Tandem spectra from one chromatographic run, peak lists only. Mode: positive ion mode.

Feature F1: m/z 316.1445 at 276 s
'105.0331','13'  '121.0953','10'  '122.0256','9'  '138.0933','12'  '149.0597','52'  '162.0924','13'  '180.1026','100'  '181.1131','15'  '196.0682','18'  '222.0506','10'  '240.0528','32'  '258.0656','38'  '271.0557','11'  '303.1633','31'

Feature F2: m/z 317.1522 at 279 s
'134.1024','7'  '135.1207','7'  '149.0602','14'  '150.0601','11'  '180.1020','100'  '181.1012','8'  '206.0475','13'  '222.0441','13'  '223.0521','10'  '224.0723','7'  '240.0594','27'  '242.0694','8'  '259.0719','9'  '303.1707','15'

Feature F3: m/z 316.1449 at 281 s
'124.0756','13'  '138.0904','6'  '147.1193','6'  '149.0617','15'  '150.0641','9'  '180.1023','100'  '181.1073','7'  '193.9553','6'  '199.0982','6'  '225.0247','6'  '240.0563','24'  '258.0637','10'  '280.1453','6'  '303.1652','22'

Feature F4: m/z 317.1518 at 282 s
'96.0875','9'  '149.0586','22'  '150.0603','8'  '166.0833','10'  '180.1021','100'  '181.1018','19'  '182.1136','7'  '200.0643','8'  '204.0327','9'  '222.0441','8'  '224.0526','14'  '240.0512','31'  '242.0719','19'  '303.1773','7'

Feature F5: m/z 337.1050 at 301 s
'139.8747','6'  '140.9993','5'  '161.1251','4'  '169.0266','6'  '192.1495','4'  '207.0548','4'  '209.1173','5'  '238.1976','5'  '260.0441','4'  '293.0301','5'  '315.1651','5'  '323.2452','5'  '324.8793','5'  '337.1024','100'

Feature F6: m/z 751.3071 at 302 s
'266.1806','5'  '357.8847','7'  '437.1471','16'  '437.1935','100'  '438.1916','31'  '439.1891','5'  '443.2007','9'  '446.0656','6'  '492.0420','5'  '571.1253','6'  '586.2147','6'  '668.0897','5'  '685.3007','6'  '692.3759','7'

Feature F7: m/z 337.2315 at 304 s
'84.9610','11'  '100.0770','13'  '107.0871','11'  '118.0035','15'  '155.0522','16'  '180.1062','22'  '205.1229','11'  '215.9944','13'  '220.9883','14'  '251.9078','13'  '270.9760','12'  '308.9116','11'  '335.2036','24'  '337.2366','100'

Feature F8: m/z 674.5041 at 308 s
'115.0732','44'  '158.9091','54'  '164.0722','51'  '287.0656','51'  '315.0776','73'  '335.9398','49'  '363.9520','47'  '421.1078','51'  '465.9637','46'  '489.0821','53'  '511.3352','46'  '557.2780','59'  '642.2847','51'  '674.4985','100'

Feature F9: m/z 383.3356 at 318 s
'115.0775','8'  '121.1042','22'  '133.1028','12'  '135.1165','13'  '149.1376','21'  '203.1748','12'  '205.8360','10'  '215.1801','10'  '217.1936','17'  '234.9145','12'  '243.2109','11'  '261.9798','9'  '365.3189','19'  '383.3355','100'

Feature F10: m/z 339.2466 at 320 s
'77.0060','5'  '81.0703','5'  '95.0476','6'  '122.0941','7'  '134.0123','6'  '242.0483','5'  '251.1264','5'  '253.1023','5'  '287.1487','8'  '293.2865','7'  '318.9939','6'  '337.1062','100'  '337.1552','5'  '339.2468','57'

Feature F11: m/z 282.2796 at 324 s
'83.0858','7'  '111.1104','7'  '129.1333','12'  '133.0995','7'  '154.9979','7'  '219.2049','8'  '224.0687','7'  '234.9891','10'  '252.0378','9'  '252.2710','11'  '259.0372','8'  '264.2677','19'  '272.7869','9'  '282.2822','100'

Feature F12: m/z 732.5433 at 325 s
'117.0584','59'  '117.0908','88'  '160.0145','55'  '184.0744','100'  '185.1328','55'  '213.1695','65'  '226.9512','65'  '249.0524','63'  '474.0523','69'  '496.1071','63'  '588.1627','61'  '627.2538','65'  '642.6146','59'  '717.4280','82'

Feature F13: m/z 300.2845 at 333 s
'83.0876','2'  '95.0857','3'  '141.1751','2'  '159.1188','2'  '211.2051','2'  '252.2681','15'  '254.2838','4'  '256.2547','2'  '264.2618','8'  '282.2797','100'  '283.1990','2'  '283.2463','2'  '283.2822','20'  '284.2964','12'

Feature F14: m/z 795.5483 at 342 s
'86.0946','2'  '130.9969','3'  '142.9370','3'  '178.0457','3'  '426.8593','3'  '483.1330','4'  '488.3424','3'  '524.0034','3'  '529.2323','3'  '538.5069','3'  '705.5624','2'  '776.0627','3'  '793.4248','3'  '795.5446','100'

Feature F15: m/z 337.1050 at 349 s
'109.0645','8'  '113.0940','6'  '149.1359','7'  '177.0180','7'  '215.1781','6'  '223.0535','5'  '253.9440','8'  '262.1225','9'  '300.0239','7'  '316.1482','6'  '327.1764','6'  '335.1968','7'  '335.2243','7'  '337.1037','100'

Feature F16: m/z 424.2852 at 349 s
'149.0982','7'  '171.0304','6'  '187.0176','7'  '220.0254','8'  '252.2695','49'  '253.2801','8'  '270.2831','26'  '272.2832','6'  '356.2112','8'  '367.3543','7'  '370.6679','6'  '409.2250','8'  '421.9226','7'  '424.2878','100'

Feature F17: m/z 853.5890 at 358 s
'304.9880','5'  '313.2720','7'  '400.3365','6'  '421.2227','10'  '454.2992','14'  '498.2588','6'  '550.7319','5'  '553.3494','5'  '591.7697','7'  '756.1852','5'  '785.9415','5'  '827.5710','5'  '851.4589','6'  '853.5967','100'

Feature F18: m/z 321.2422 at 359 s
'109.0728','8'  '120.0123','8'  '130.0841','14'  '136.0281','8'  '145.1111','8'  '207.9494','9'  '219.9436','7'  '260.9849','7'  '279.1160','9'  '281.2557','9'  '283.1636','8'  '305.2852','7'  '319.2236','8'  '321.2382','100'

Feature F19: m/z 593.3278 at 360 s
'180.1032','47'  '199.1243','8'  '227.1146','7'  '299.1481','9'  '301.1559','100'  '302.1594','18'  '303.1681','26'  '305.1896','16'  '343.1682','17'  '344.1670','13'  '466.2486','9'  '590.3215','10'  '591.3170','28'  '591.4186','13'

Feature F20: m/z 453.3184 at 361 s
'81.0692','3'  '142.0277','3'  '155.0099','2'  '198.0552','4'  '216.0625','8'  '239.2362','2'  '282.2790','12'  '313.2740','100'  '314.2785','17'  '315.2792','2'  '393.2400','10'  '394.2424','2'  '436.2831','21'  '437.2889','5'

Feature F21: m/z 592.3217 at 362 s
'180.1042','25'  '181.1048','4'  '227.1171','6'  '273.1623','9'  '299.1386','10'  '301.1538','100'  '302.1604','15'  '303.1668','19'  '304.1735','5'  '343.1665','22'  '449.1995','5'  '464.2346','5'  '466.2389','14'  '467.2438','5'

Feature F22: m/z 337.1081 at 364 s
'137.0192','4'  '195.1404','4'  '249.7214','4'  '287.1230','4'  '289.1566','6'  '306.1125','4'  '307.1375','3'  '315.7172','3'  '316.1957','4'  '320.0057','4'  '320.3095','5'  '335.1323','6'  '335.2145','7'  '337.1051','100'

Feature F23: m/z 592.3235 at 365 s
'119.0854','7'  '137.1348','7'  '180.1027','43'  '257.1706','6'  '273.1586','18'  '299.1379','26'  '301.1557','100'  '302.1566','28'  '303.1697','39'  '343.1620','28'  '345.1759','8'  '466.2422','11'  '561.0286','7'  '592.3203','12'

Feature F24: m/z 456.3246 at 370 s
'80.9479','10'  '95.0899','3'  '140.0713','5'  '175.1351','4'  '282.2780','8'  '283.2766','6'  '313.2741','100'  '314.2762','19'  '393.2443','8'  '417.2351','4'  '436.2903','14'  '437.2813','4'  '451.2864','4'  '454.2929','40'

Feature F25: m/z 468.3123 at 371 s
'83.0839','20'  '155.0100','33'  '192.0912','17'  '205.0115','15'  '219.0925','16'  '327.2870','100'  '328.2895','33'  '329.1879','13'  '368.2009','15'  '400.9667','15'  '407.2726','15'  '450.2929','20'  '465.3064','13'  '468.3152','89'

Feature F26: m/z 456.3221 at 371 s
'85.1014','6'  '127.1133','5'  '216.0651','10'  '237.1180','5'  '269.2369','5'  '282.2915','12'  '285.2472','6'  '313.2762','100'  '314.2795','50'  '315.2787','6'  '393.2355','8'  '436.2812','23'  '437.2881','10'  '454.2907','30'

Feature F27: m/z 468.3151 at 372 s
'154.9429','10'  '155.0122','20'  '168.0083','11'  '262.2233','9'  '285.2488','10'  '312.7136','9'  '327.2881','100'  '327.9077','9'  '328.2975','17'  '380.2980','9'  '384.3506','9'  '408.2610','13'  '411.2273','9'  '461.3018','9'

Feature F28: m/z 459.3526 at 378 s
'107.0842','12'  '155.0139','9'  '165.0316','7'  '165.0917','100'  '166.0932','22'  '290.2491','14'  '339.2328','16'  '355.1925','8'  '357.2334','12'  '413.2383','7'  '417.2437','10'  '422.7253','9'  '434.5243','7'  '441.3428','15'

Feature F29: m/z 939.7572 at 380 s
'321.2118','6'  '339.2228','37'  '340.2261','7'  '341.2300','2'  '345.2408','10'  '357.2316','48'  '358.2357','8'  '375.2430','20'  '376.2457','4'  '639.4899','100'  '640.4929','43'  '641.4899','8'  '642.5010','1'  '643.4987','2'

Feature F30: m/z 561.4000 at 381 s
'110.0431','6'  '243.0989','5'  '261.1892','4'  '268.0757','18'  '282.1117','6'  '299.8499','6'  '367.1336','5'  '390.6724','5'  '393.1699','4'  '406.2116','5'  '541.3592','5'  '546.3795','5'  '558.3452','5'  '561.3999','100'

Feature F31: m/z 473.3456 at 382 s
'110.0601','5'  '133.1006','7'  '247.0649','6'  '291.2406','8'  '299.2585','10'  '310.8769','5'  '321.2456','5'  '359.2420','6'  '413.3926','6'  '433.2393','12'  '443.7883','6'  '471.1440','6'  '471.3138','13'  '473.3472','100'

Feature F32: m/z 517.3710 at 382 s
'104.1058','9'  '112.0655','7'  '201.1654','10'  '225.1161','8'  '243.2097','7'  '266.9804','7'  '304.1761','6'  '355.2668','8'  '397.2251','8'  '440.1631','6'  '442.1178','8'  '474.2626','7'  '493.7791','6'  '517.3710','100'

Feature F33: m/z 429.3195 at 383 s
'151.0726','6'  '258.1310','5'  '265.0403','5'  '303.0221','6'  '327.0212','6'  '328.0785','6'  '380.0160','6'  '381.6537','5'  '389.1617','6'  '389.1906','6'  '397.7315','5'  '427.1979','11'  '427.3797','5'  '429.3229','100'

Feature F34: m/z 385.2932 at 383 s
'84.0823','11'  '142.8913','8'  '145.0784','6'  '153.0122','7'  '159.1176','6'  '203.1393','6'  '215.1728','6'  '285.2656','9'  '338.3569','7'  '339.2242','11'  '362.2394','7'  '383.2209','7'  '383.2671','6'  '385.2932','100'

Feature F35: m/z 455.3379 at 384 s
'76.0212','5'  '169.1297','6'  '199.0604','6'  '231.0165','6'  '313.2320','5'  '313.2740','100'  '314.2662','11'  '332.9130','6'  '355.0513','6'  '381.0557','6'  '411.8735','6'  '436.2858','6'  '437.2825','7'  '455.3414','64'

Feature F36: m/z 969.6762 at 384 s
'117.0948','8'  '118.0909','8'  '156.1188','10'  '258.1174','10'  '277.1862','9'  '423.4998','10'  '445.8911','15'  '465.0990','8'  '491.2503','8'  '496.8231','9'  '500.3642','12'  '529.2249','14'  '830.7252','11'  '969.6830','100'

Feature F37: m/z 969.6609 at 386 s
'289.0754','11'  '346.2148','6'  '396.2216','7'  '460.3394','8'  '474.1977','10'  '490.2762','7'  '529.2800','6'  '532.9855','6'  '548.1354','6'  '552.3090','7'  '861.0536','7'  '965.5297','11'  '965.8939','7'  '969.6732','100'

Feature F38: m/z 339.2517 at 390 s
'116.0539','7'  '119.0878','8'  '191.1019','5'  '199.0023','6'  '231.0753','8'  '235.1231','5'  '253.9111','10'  '267.1411','7'  '283.1088','9'  '326.9075','6'  '337.1064','100'  '337.2371','11'  '337.2983','5'  '339.2540','83'

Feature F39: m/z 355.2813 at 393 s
'121.0998','11'  '177.0895','7'  '195.1019','7'  '233.1548','7'  '242.0739','8'  '247.1756','7'  '323.2390','8'  '327.2354','9'  '333.2177','7'  '340.2762','8'  '345.6859','8'  '352.9476','9'  '353.2358','8'  '355.2805','100'

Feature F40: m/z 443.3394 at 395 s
'149.0621','9'  '165.0909','21'  '291.1313','6'  '299.2538','6'  '314.1262','7'  '317.1590','7'  '317.1948','7'  '318.2173','6'  '327.2770','6'  '389.6671','6'  '392.0173','7'  '397.0939','6'  '423.3405','8'  '443.3352','100'

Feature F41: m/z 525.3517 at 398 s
'112.8771','6'  '131.0736','6'  '184.2174','6'  '186.1173','6'  '210.9625','7'  '215.1418','5'  '226.1479','6'  '260.0626','8'  '341.3058','25'  '342.3196','11'  '344.2463','6'  '353.2584','6'  '514.3671','6'  '525.3499','100'

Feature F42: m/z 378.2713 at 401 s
'93.0720','62'  '133.0843','90'  '149.0225','72'  '195.1230','82'  '223.1373','92'  '236.2334','64'  '269.2287','62'  '283.0356','74'  '315.1603','74'  '315.1814','100'  '330.6718','90'  '337.2083','74'  '363.2543','62'  '378.2704','77'

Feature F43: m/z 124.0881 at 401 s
'116.9660','5'  '124.0871','100'

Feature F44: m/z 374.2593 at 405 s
'79.0557','4'  '81.0737','4'  '93.0702','5'  '137.1319','3'  '149.0149','5'  '155.1429','3'  '167.0267','3'  '245.2234','6'  '263.2344','10'  '337.2049','18'  '337.2741','11'  '338.2097','8'  '355.2165','4'  '374.2598','100'

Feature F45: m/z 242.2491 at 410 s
'79.0453','11'  '85.1020','14'  '177.1339','16'  '203.0008','12'  '227.1002','12'  '242.2507','100'

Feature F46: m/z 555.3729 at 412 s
'115.0974','33'  '117.0908','27'  '130.8889','22'  '131.0875','23'  '133.1013','21'  '147.1210','30'  '175.0558','25'  '216.9877','24'  '230.1147','35'  '244.1450','30'  '433.2735','23'  '517.9537','23'  '553.1022','25'  '555.3771','100'

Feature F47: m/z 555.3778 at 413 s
'115.0756','24'  '117.0919','22'  '261.0028','15'  '285.1447','14'  '325.1227','15'  '329.3230','14'  '351.1818','14'  '388.1731','15'  '443.2014','14'  '499.8267','20'  '510.0512','16'  '537.3834','15'  '553.3505','17'  '555.3799','100'

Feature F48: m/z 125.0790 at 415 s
'84.0348','14'  '84.0465','16'  '102.9744','18'  '107.0632','18'  '125.0784','100'

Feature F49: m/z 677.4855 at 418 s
'93.0730','7'  '184.0747','15'  '187.9124','7'  '212.1255','6'  '314.2938','7'  '327.3141','7'  '537.4869','10'  '538.5199','53'  '539.4797','7'  '539.5370','21'  '546.6816','7'  '573.3812','7'  '675.5815','7'  '677.4808','100'

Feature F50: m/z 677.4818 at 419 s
'122.0646','10'  '180.0610','6'  '184.0747','24'  '270.0611','8'  '308.2933','7'  '312.3043','11'  '401.3459','7'  '536.5378','8'  '538.5193','55'  '608.0071','7'  '618.2697','8'  '636.3841','7'  '654.0337','7'  '677.4860','100'

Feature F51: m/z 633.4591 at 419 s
'208.0407','7'  '215.0329','5'  '255.1788','4'  '266.8608','6'  '437.2317','12'  '461.5045','5'  '539.3058','5'  '588.3053','5'  '589.3119','6'  '617.2437','6'  '630.4523','5'  '631.2181','5'  '631.4468','6'  '633.4613','100'

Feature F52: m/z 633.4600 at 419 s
'111.0819','6'  '130.0320','5'  '130.0849','6'  '223.1772','9'  '253.0899','7'  '321.2390','7'  '323.0574','5'  '371.4413','5'  '438.2545','6'  '494.4965','5'  '578.0949','6'  '595.7717','5'  '631.3984','10'  '633.4577','100'

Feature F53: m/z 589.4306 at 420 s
'232.9629','8'  '241.0580','7'  '259.2113','6'  '312.9576','6'  '315.2335','6'  '339.1277','6'  '343.1641','13'  '344.1700','11'  '466.2357','8'  '523.3563','9'  '547.4074','7'  '550.1240','6'  '563.7527','7'  '589.4288','100'

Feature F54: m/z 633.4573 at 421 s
'157.0533','7'  '210.1484','7'  '219.2082','7'  '255.1217','8'  '264.9872','8'  '332.2618','7'  '344.0641','7'  '347.1082','7'  '558.8475','9'  '583.5548','11'  '630.4421','8'  '631.4412','9'  '631.5687','8'  '633.4594','100'

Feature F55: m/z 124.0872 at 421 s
'83.0577','11'  '124.0874','100'

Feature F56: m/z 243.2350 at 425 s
'81.0669','12'  '86.1008','14'  '109.1011','13'  '139.1095','13'  '150.1328','16'  '157.1216','12'  '187.1672','16'  '219.0634','11'  '223.2016','10'  '225.2054','9'  '243.2316','100'

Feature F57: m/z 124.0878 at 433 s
'83.0621','5'  '115.9637','5'  '124.0869','100'

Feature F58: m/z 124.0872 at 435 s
'123.0749','6'  '123.0925','12'  '123.1162','4'  '124.0867','100'

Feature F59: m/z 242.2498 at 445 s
'88.0735','6'  '100.0385','5'  '124.0375','10'  '133.0777','8'  '173.0556','13'  '189.0252','8'  '200.1141','7'  '223.1469','10'  '242.2523','100'

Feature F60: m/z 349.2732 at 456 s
'97.1031','6'  '149.0252','7'  '184.0697','5'  '197.2065','9'  '216.9265','6'  '239.0849','6'  '240.9888','7'  '259.2126','9'  '261.1502','5'  '278.8735','7'  '333.2743','7'  '347.1260','8'  '347.2533','8'  '349.2738','100'

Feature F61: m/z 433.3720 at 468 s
'123.0820','6'  '137.1371','7'  '151.0759','100'  '152.0768','13'  '167.0858','8'  '172.9952','7'  '190.0190','7'  '191.1070','15'  '203.1078','10'  '226.9466','14'  '294.8586','7'  '390.7424','6'  '415.3540','9'  '433.3758','19'

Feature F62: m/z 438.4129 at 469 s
'81.0713','8'  '87.0425','7'  '89.0579','7'  '125.0983','8'  '226.9568','13'  '252.8756','7'  '255.1838','8'  '277.0761','7'  '283.2534','10'  '299.2578','7'  '327.2218','7'  '369.8638','7'  '420.2706','7'  '438.4105','100'

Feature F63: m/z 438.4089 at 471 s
'124.0018','6'  '142.9878','13'  '148.0075','8'  '150.1297','8'  '155.0137','8'  '171.1190','7'  '197.1225','7'  '201.0508','6'  '240.2003','8'  '240.2302','8'  '299.2504','6'  '299.2689','9'  '403.0515','7'  '438.4035','100'

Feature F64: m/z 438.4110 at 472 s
'155.0153','8'  '159.0367','7'  '162.1259','16'  '185.1842','7'  '266.2779','7'  '283.2235','6'  '352.1988','6'  '355.9428','6'  '367.1368','6'  '403.3308','6'  '424.3742','6'  '425.7898','8'  '436.3913','7'  '438.4077','100'

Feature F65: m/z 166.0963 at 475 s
'80.9492','5'  '84.0404','8'  '121.1033','10'  '124.0857','65'  '125.0857','14'  '126.0837','7'  '129.9651','9'  '133.0415','5'  '151.0127','7'  '166.0984','100'

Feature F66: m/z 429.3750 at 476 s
'120.0799','13'  '137.0983','6'  '151.0787','9'  '153.0195','5'  '157.0464','5'  '165.0615','5'  '165.0917','100'  '166.0947','12'  '179.1044','6'  '190.0970','7'  '309.9778','6'  '365.0906','5'  '394.9047','5'  '415.2400','6'

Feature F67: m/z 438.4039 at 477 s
'80.9496','56'  '109.1003','70'  '123.0470','72'  '147.1190','81'  '150.1275','56'  '156.9436','56'  '162.1203','65'  '177.0152','58'  '177.1529','100'  '276.9075','79'  '299.2572','100'  '436.2259','67'  '436.3949','91'  '436.5125','74'

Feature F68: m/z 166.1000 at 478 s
'84.0439','6'  '95.0823','6'  '124.0485','9'  '124.0680','8'  '124.0872','61'  '125.0715','15'  '138.9808','5'  '150.0586','6'  '166.0970','100'

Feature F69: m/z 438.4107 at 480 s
'182.8934','5'  '184.1323','5'  '234.1252','6'  '240.1073','4'  '244.1575','4'  '253.1611','4'  '256.2953','6'  '349.1648','5'  '351.0545','4'  '415.9873','6'  '423.3759','4'  '436.1211','5'  '436.3886','6'  '438.4133','100'

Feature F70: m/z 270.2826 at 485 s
'85.1020','100'  '108.0437','69'  '108.0920','65'  '109.0953','69'  '140.9950','81'  '230.1413','77'  '233.0734','85'  '243.1322','77'  '251.2042','96'  '252.2595','62'  '258.2505','92'

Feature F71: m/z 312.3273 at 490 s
'113.0676','6'  '120.0555','10'  '149.0604','10'  '165.1557','9'  '191.1821','7'  '209.1249','6'  '229.1098','6'  '237.1076','7'  '241.0409','6'  '242.8305','11'  '266.8578','8'  '270.2764','21'  '286.9922','12'  '312.3293','100'

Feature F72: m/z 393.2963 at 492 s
'95.0845','7'  '121.0294','7'  '133.1053','8'  '149.0232','100'  '149.1316','9'  '161.0440','9'  '167.0326','35'  '167.0856','7'  '183.0084','7'  '236.1149','8'  '252.8762','7'  '281.1758','11'  '374.2153','7'  '393.2972','54'

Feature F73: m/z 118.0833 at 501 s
'112.9550','6'  '118.0857','100'

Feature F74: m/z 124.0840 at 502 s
'83.0584','1'  '84.0550','1'  '97.0285','1'  '107.0607','1'  '116.9710','1'  '124.0869','100'

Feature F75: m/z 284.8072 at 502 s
'95.0883','52'  '97.1006','100'  '102.0934','71'  '125.0958','48'  '165.1644','52'  '192.8332','46'  '203.0961','48'  '210.8825','94'  '226.1507','67'  '247.1241','52'  '253.8923','50'  '267.1855','60'  '281.9049','73'  '283.2623','48'

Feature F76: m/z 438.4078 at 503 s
'112.9914','6'  '162.1269','20'  '164.1384','6'  '174.1274','6'  '199.1666','6'  '225.0907','6'  '231.1928','6'  '299.2591','6'  '307.1266','5'  '346.7938','6'  '378.0289','5'  '422.3767','5'  '423.3809','11'  '438.4070','100'

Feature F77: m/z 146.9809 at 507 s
'121.9699','5'  '123.9643','100'  '130.0264','8'  '131.9594','6'  '133.9634','6'  '146.9801','19'

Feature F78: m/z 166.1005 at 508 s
'84.0438','5'  '115.9644','4'  '123.0919','4'  '124.0854','59'  '125.0786','7'  '125.0958','7'  '166.0975','100'

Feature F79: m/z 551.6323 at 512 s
'115.0744','6'  '117.0906','11'  '162.0551','5'  '184.8925','6'  '186.1243','15'  '256.8737','6'  '296.3325','5'  '298.3494','27'  '371.9401','5'  '385.7426','5'  '515.8403','5'  '516.4080','5'  '545.9031','6'  '551.6346','100'

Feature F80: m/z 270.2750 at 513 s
'95.0838','56'  '120.8778','62'  '145.1064','100'  '153.0638','66'  '209.0797','91'  '228.9429','62'  '230.1265','69'  '232.1367','100'

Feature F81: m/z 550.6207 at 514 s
'113.1002','2'  '214.1305','4'  '282.2831','3'  '284.2999','3'  '296.2560','2'  '296.3258','3'  '298.3469','14'  '323.1841','2'  '385.1801','2'  '398.2971','2'  '408.0259','3'  '547.4867','5'  '548.3574','3'  '550.6263','100'

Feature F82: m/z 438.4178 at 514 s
'107.0088','73'  '162.0751','73'  '176.1439','100'  '184.8836','61'  '188.1832','77'  '188.9060','57'  '212.2317','59'  '240.1577','68'  '265.0999','50'  '282.2325','57'  '354.3103','50'  '374.6750','59'  '423.3908','57'  '424.4038','70'

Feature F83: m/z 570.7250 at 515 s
'81.0298','9'  '85.1011','10'  '161.1365','9'  '178.0647','7'  '184.8900','9'  '195.0651','7'  '282.2872','14'  '286.8267','8'  '300.2900','22'  '402.8797','7'  '514.3132','7'  '532.3626','9'  '568.5688','51'  '570.7236','100'

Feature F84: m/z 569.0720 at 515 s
'83.0584','29'  '117.0678','30'  '120.0834','30'  '252.2631','40'  '282.2841','100'  '283.2865','64'  '294.9388','35'  '300.2884','70'  '310.3077','28'  '311.3260','29'  '352.8068','30'  '566.5640','69'  '567.5245','37'  '567.5717','56'

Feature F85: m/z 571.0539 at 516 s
'83.0855','6'  '186.0118','6'  '211.0456','8'  '215.1438','11'  '221.7796','7'  '233.1855','7'  '267.1852','7'  '282.2801','7'  '286.8695','10'  '300.2930','11'  '309.1021','8'  '547.1744','6'  '568.5620','28'  '571.0558','100'

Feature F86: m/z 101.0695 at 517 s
'83.0865','4'  '87.9994','5'  '93.0559','5'  '97.0064','5'  '101.0709','100'

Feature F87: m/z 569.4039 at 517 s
'117.0925','91'  '215.1363','81'  '232.1220','80'  '267.1828','100'  '282.2773','78'  '283.2808','80'  '284.8105','83'  '291.2127','66'  '298.9082','71'  '300.2891','75'  '310.3101','86'  '505.6077','64'  '549.5363','63'  '552.5546','73'

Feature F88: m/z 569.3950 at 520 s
'81.0327','32'  '175.1394','30'  '195.1185','30'  '215.1438','43'  '252.2713','31'  '273.2429','30'  '300.2945','100'  '353.7948','35'  '440.8254','40'  '516.8382','32'  '548.5753','30'  '561.0256','35'  '567.3484','32'  '567.5475','52'

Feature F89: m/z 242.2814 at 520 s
'85.9396','66'  '107.9670','93'  '115.9785','90'  '134.1644','100'  '157.0451','93'  '188.1289','59'  '220.8613','79'

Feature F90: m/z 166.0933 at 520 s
'84.0489','9'  '123.0809','4'  '124.0868','86'  '125.0779','5'  '148.0889','7'  '164.0993','6'  '166.0962','100'

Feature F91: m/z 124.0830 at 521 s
'83.0643','100'  '116.9743','71'

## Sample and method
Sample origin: Homo sapiens
MS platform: impact
Study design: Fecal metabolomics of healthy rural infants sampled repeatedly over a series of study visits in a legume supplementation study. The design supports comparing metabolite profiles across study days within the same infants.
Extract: ethanol-water (9:1)
Time: day 24
Material: feces
Method: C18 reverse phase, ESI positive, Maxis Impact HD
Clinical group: healthy
Project: Malawi Legume Study
